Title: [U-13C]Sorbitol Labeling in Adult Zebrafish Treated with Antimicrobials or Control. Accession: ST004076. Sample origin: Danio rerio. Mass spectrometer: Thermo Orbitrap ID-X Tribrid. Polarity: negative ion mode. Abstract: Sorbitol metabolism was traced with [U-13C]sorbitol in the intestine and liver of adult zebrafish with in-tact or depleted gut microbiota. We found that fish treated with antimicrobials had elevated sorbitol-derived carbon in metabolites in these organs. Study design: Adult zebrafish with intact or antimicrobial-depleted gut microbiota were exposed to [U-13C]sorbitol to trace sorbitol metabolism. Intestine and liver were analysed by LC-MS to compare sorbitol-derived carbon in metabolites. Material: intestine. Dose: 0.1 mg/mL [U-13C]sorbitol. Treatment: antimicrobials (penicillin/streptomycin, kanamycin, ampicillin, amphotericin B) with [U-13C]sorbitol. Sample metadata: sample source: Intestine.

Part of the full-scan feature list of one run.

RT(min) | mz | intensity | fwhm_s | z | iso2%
17.37 | 120.038 | 1.7e4 | 5 | - | -
17.39 | 111.020 | 4.1e3 | 2 | - | -
17.40 | 99.007 | 4.8e3 | 2 | - | -
17.42 | 78.959 | 3.0e4 | 5 | - | -
17.42 | 120.038 | 1.7e4 | 4 | - | -
17.44 | 141.020 | 8.0e3 | 30 | - | -
17.46 | 89.024 | 1.4e5 | 5 | - | -
17.50 | 162.982 | 4.4e4 | 151 | - | -
17.52 | 89.024 | 1.5e5 | 3 | - | -
17.52 | 78.959 | 2.9e4 | 16 | - | -
17.53 | 141.020 | 9.3e3 | 36 | - | -
17.55 | 73.030 | 2.1e4 | 4 | - | -
17.56 | 125.900 | 4.1e4 | 8 | - | -
17.56 | 196.976 | 6.0e3 | 10 | - | -
17.57 | 121.031 | 6.6e3 | 13 | - | -
17.57 | 141.021 | 5.7e3 | 4 | - | -
17.60 | 94.981 | 5.0e4 | 25 | - | -
17.61 | 89.024 | 1.4e5 | 7 | - | -
17.61 | 78.959 | 2.6e4 | 8 | - | -
17.61 | 174.952 | 1.3e4 | 4 | - | -
17.66 | 141.020 | 8.6e3 | 33 | - | -
17.67 | 89.024 | 1.4e5 | 4 | - | -
17.68 | 174.952 | 1.2e4 | 4 | - | -
17.69 | 125.900 | 4.3e4 | 4 | 1 | -
17.73 | 125.900 | 4.3e4 | 3 | - | -
17.74 | 78.959 | 2.6e4 | 2 | - | -
17.75 | 89.025 | 1.4e5 | 2 | - | -
17.76 | 174.991 | 4.5e3 | 79 | - | -
17.78 | 89.024 | 1.5e5 | 3 | - | -
17.78 | 174.952 | 1.3e4 | 4 | - | -
17.78 | 121.031 | 6.9e3 | 11 | - | -
17.80 | 78.959 | 2.7e4 | 7 | - | -
17.83 | 89.025 | 1.5e5 | 4 | - | -
17.83 | 302.052 | 4.8e4 | 8 | - | -
17.83 | 496.026 | 1.8e4 | 10 | 1 | -
17.83 | 342.044 | 6.1e3 | 10 | - | -
17.85 | 115.040 | 4.4e3 | 12 | - | -
17.87 | 78.959 | 1.4e4 | 4 | - | -
17.88 | 121.031 | 7.5e3 | 12 | 1 | -
17.89 | 89.024 | 1.5e5 | 6 | - | -
17.91 | 78.959 | 2.5e4 | 3 | - | -
17.93 | 125.900 | 3.2e4 | 2 | - | -
17.94 | 89.025 | 1.5e5 | 2 | 1 | -
17.94 | 120.038 | 1.9e4 | 14 | - | -
17.95 | 174.952 | 1.9e4 | 7 | - | -
17.97 | 78.959 | 2.5e4 | 4 | - | -
17.98 | 125.900 | 4.0e4 | 5 | - | -
17.99 | 116.934 | 1.5e4 | 95 | - | -
18.01 | 78.959 | 2.7e4 | 6 | - | -
18.01 | 99.007 | 4.8e3 | 3 | - | -
18.03 | 89.025 | 1.5e5 | 7 | - | -
18.05 | 174.952 | 1.1e4 | 5 | - | -
18.05 | 112.999 | 8.8e3 | 63 | - | -
18.06 | 89.024 | 1.5e5 | 3 | - | -
18.10 | 73.029 | 2.6e4 | 24 | - | -
18.12 | 89.024 | 1.5e5 | 5 | - | -
18.12 | 83.025 | 2.2e4 | 170 | - | -
18.12 | 174.952 | 1.4e4 | 8 | - | -
18.13 | 141.020 | 7.9e3 | 17 | - | -
18.18 | 121.031 | 7.7e3 | 15 | - | -
18.19 | 120.038 | 1.9e4 | 5 | - | -
18.20 | 89.024 | 1.5e5 | 4 | - | -
18.20 | 94.981 | 5.2e4 | 22 | - | -
18.20 | 78.959 | 2.5e4 | 11 | - | -
18.20 | 121.031 | 7.2e3 | 4 | - | -
18.21 | 174.960 | 3.4e4 | 18 | - | -
18.23 | 89.024 | 1.5e5 | 4 | - | -
18.24 | 120.038 | 2.0e4 | 7 | - | -
18.25 | 78.959 | 2.3e4 | 4 | - | -
18.25 | 99.007 | 4.3e3 | 3 | - | -
18.28 | 125.900 | 4.5e4 | 5 | - | -
18.29 | 174.952 | 1.3e4 | 2 | - | -
18.29 | 141.019 | 7.7e3 | 10 | - | -
18.30 | 201.027 | 4.5e3 | 4 | - | -
18.32 | 174.952 | 1.3e4 | 4 | - | -
18.33 | 78.959 | 2.4e4 | 2 | - | -
18.34 | 89.025 | 1.4e5 | 3 | - | -
18.34 | 123.902 | 1.0e5 | 19 | - | -
18.34 | 101.025 | 5.5e3 | 4 | - | -
18.36 | 89.024 | 1.5e5 | 4 | - | -
18.36 | 115.040 | 5.6e3 | 6 | - | -
18.37 | 141.020 | 8.7e3 | 19 | - | -
18.38 | 78.959 | 2.2e4 | 5 | - | -
18.38 | 120.038 | 2.0e4 | 7 | - | -
18.45 | 99.007 | 4.4e3 | 2 | - | -
18.46 | 256.961 | 4.1e3 | 4 | - | -
18.48 | 174.952 | 1.2e4 | 6 | - | -
18.49 | 125.900 | 4.8e4 | 12 | - | -
18.49 | 103.040 | 3.7e4 | 213 | - | -
18.50 | 89.024 | 1.5e5 | 8 | - | -
18.50 | 73.030 | 2.7e4 | 2 | - | -
18.50 | 78.959 | 2.7e4 | 13 | - | -
18.52 | 114.936 | 5.5e4 | 48 | - | -
18.54 | 174.952 | 1.3e4 | 4 | - | -
18.55 | 94.981 | 3.4e4 | 5 | - | -
18.55 | 78.959 | 2.4e4 | 3 | - | -
18.57 | 89.024 | 1.5e5 | 4 | - | -
18.58 | 260.873 | 1.1e4 | 11 | - | -
18.58 | 436.837 | 6.5e3 | 12 | - | -
18.60 | 414.856 | 7.6e3 | 13 | - | -
18.60 | 240.895 | 6.2e3 | 10 | - | -
18.62 | 89.024 | 1.5e5 | 3 | - | -
18.63 | 238.885 | 4.4e3 | 7 | - | -
18.64 | 78.959 | 2.1e4 | 3 | - | -
18.64 | 174.952 | 1.3e4 | 6 | - | -
18.64 | 141.020 | 8.1e3 | 25 | - | -
18.65 | 78.959 | 4.7e3 | 4 | - | -
18.70 | 125.900 | 4.2e4 | 6 | - | -
18.72 | 114.936 | 5.0e4 | 14 | - | -
18.73 | 89.024 | 1.5e5 | 9 | - | -
18.73 | 94.981 | 3.8e4 | 5 | - | -
18.74 | 174.960 | 3.0e4 | 22 | - | -
18.74 | 141.020 | 7.6e3 | 14 | - | -
18.76 | 78.959 | 2.3e4 | 5 | - | -
18.77 | 113.000 | 4.3e3 | 5 | - | -
18.81 | 89.025 | 1.5e5 | 3 | - | -
18.84 | 89.025 | 1.5e5 | 3 | - | -
18.84 | 174.952 | 1.3e4 | 10 | - | -
18.85 | 141.020 | 8.6e3 | 13 | - | -
18.89 | 120.038 | 1.9e4 | 7 | - | -
18.89 | 121.031 | 7.8e3 | 8 | - | -
18.93 | 89.024 | 1.5e5 | 8 | - | -
18.94 | 125.900 | 3.3e4 | 5 | 1 | -
18.95 | 141.020 | 7.1e3 | 13 | - | -
18.98 | 141.021 | 4.8e3 | 4 | - | -
18.99 | 125.900 | 4.3e4 | 4 | - | -
19.04 | 68.996 | 4.1e4 | 3 | - | -
19.04 | 121.031 | 7.5e3 | 14 | - | -
19.06 | 125.900 | 4.2e4 | 5 | - | -
19.08 | 78.959 | 2.3e4 | 14 | - | -
19.11 | 120.038 | 2.0e4 | 10 | - | -
19.11 | 116.934 | 1.9e4 | 40 | - | -
19.15 | 89.024 | 1.5e5 | 5 | - | -
19.16 | 125.900 | 3.3e4 | 4 | - | -
19.16 | 83.025 | 2.5e4 | 49 | 1 | -
19.20 | 89.024 | 1.6e5 | 5 | - | -
19.21 | 121.031 | 8.8e3 | 3 | - | -
19.26 | 125.900 | 4.4e4 | 3 | 1 | -
19.26 | 174.952 | 1.2e4 | 4 | - | -
19.27 | 78.959 | 2.3e4 | 9 | - | -
19.28 | 89.024 | 1.5e5 | 4 | - | -
19.31 | 89.024 | 1.6e5 | 4 | - | -
19.33 | 162.982 | 4.9e4 | 110 | - | -
19.34 | 120.038 | 1.8e4 | 11 | - | -
19.39 | 78.959 | 2.3e4 | 3 | - | -
19.39 | 73.030 | 2.0e4 | 5 | 1 | -
19.41 | 89.025 | 1.4e5 | 3 | - | -
19.42 | 112.999 | 9.2e3 | 14 | - | -
